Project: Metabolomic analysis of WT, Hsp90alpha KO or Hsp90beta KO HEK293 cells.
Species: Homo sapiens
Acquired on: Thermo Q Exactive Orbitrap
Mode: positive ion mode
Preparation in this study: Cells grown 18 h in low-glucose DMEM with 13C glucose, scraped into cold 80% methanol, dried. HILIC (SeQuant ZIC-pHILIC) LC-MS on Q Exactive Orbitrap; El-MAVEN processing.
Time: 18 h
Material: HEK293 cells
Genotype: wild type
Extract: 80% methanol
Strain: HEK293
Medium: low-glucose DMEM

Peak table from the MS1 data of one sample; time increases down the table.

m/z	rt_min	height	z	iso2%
170.096	15.55	6.2e4	-	-
164.120	15.55	3.0e4	-	-
174.160	15.57	9.0e4	-	-
484.053	15.57	6.2e4	-	-
698.109	15.57	6.1e4	-	-
155.081	15.57	5.5e4	-	-
703.126	15.57	4.0e4	-	-
170.081	15.57	3.4e4	-	-
169.079	15.57	3.2e4	-	-
161.071	15.57	2.9e4	-	-
157.108	15.57	2.8e4	-	-
188.128	15.59	4.8e4	-	-
187.108	15.59	3.7e4	-	-
213.075	15.59	3.4e4	-	-
158.092	15.61	3.3e5	1	-
130.097	15.61	2.0e5	-	-
447.207	15.61	2.8e4	-	-
136.062	15.63	2.9e5	-	-
349.230	15.63	1.5e5	1	-
219.083	15.63	1.4e5	-	-
179.090	15.63	7.1e4	-	-
415.036	15.63	6.6e4	-	-
174.112	15.63	4.6e4	-	-
140.107	15.63	4.4e4	-	-
191.128	15.63	4.3e4	-	-
127.098	15.63	4.1e4	-	-
469.190	15.63	4.0e4	-	-
437.018	15.63	2.9e4	-	-
567.166	15.63	2.8e4	-	-
175.125	15.65	2.1e5	-	-
175.129	15.65	1.1e5	-	-
70.065	15.65	6.0e4	-	-
371.212	15.65	5.7e4	-	-
392.129	15.65	4.6e4	-	-
355.086	15.65	4.6e4	-	-
386.206	15.65	4.6e4	-	-
208.154	15.65	2.7e4	-	-
172.133	15.67	3.7e4	-	-
180.074	15.67	3.3e4	-	-
130.154	15.67	3.2e4	-	-
493.007	15.67	2.7e4	-	-
198.104	15.69	6.5e4	-	-
175.131	15.69	5.5e4	-	-
154.086	15.69	3.9e4	-	-
317.059	15.72	1.5e5	-	-
136.089	15.72	1.2e5	-	-
175.109	15.72	1.1e5	-	-
136.112	15.72	7.1e4	-	-
319.119	15.72	4.6e4	-	-
357.075	15.72	4.6e4	-	-
126.091	15.72	4.5e4	-	-
393.042	15.72	3.2e4	-	-
514.990	15.72	3.0e4	-	-
79.021	15.72	2.8e4	-	-
177.126	15.72	2.8e4	-	-
179.128	15.74	2.8e4	-	-
140.082	15.76	4.3e4	-	-
755.152	15.76	3.7e4	-	-
130.154	15.76	3.4e4	-	-
133.076	15.76	3.3e4	-	-
604.088	15.78	1.9e5	1	29
160.097	15.78	4.9e4	-	-
603.084	15.78	4.8e4	-	-
410.026	15.78	4.4e4	-	-
129.054	15.78	2.7e4	-	-
405.009	15.80	1.3e5	-	-
609.105	15.80	8.8e4	-	-
427.053	15.80	3.0e4	-	-
598.068	15.82	2.1e5	1	11
603.023	15.82	8.3e4	1	-
422.036	15.82	8.3e4	-	-
609.043	15.82	7.8e4	-	-
614.060	15.82	2.9e4	-	-
625.005	15.84	2.8e4	-	-
201.123	15.84	2.7e4	-	-
189.135	15.89	1.7e5	-	-
378.114	15.89	5.3e4	-	-
130.163	15.89	3.6e4	-	-
233.175	15.89	2.8e4	-	-
279.005	15.93	2.7e4	-	-
102.124	15.97	5.5e4	-	-
391.978	15.97	3.8e4	-	-
130.155	15.97	3.2e4	-	-
204.032	15.97	2.8e4	-	-
272.020	15.99	1.1e5	-	-
294.001	15.99	9.7e4	-	-
186.022	15.99	3.8e4	-	-
416.873	15.99	2.8e4	-	-
810.137	16.01	3.3e4	-	-
130.154	16.01	3.1e4	-	-
364.098	16.04	3.2e4	-	-
97.040	16.10	5.4e4	-	-
130.164	16.17	3.9e4	-	-
130.154	16.21	3.1e4	-	-
390.987	16.21	2.8e4	-	-
460.836	16.23	4.5e4	-	-
158.922	16.25	4.2e4	-	-
458.847	16.27	3.9e4	-	-
202.144	16.27	3.1e4	-	-
360.883	16.30	3.7e4	-	-
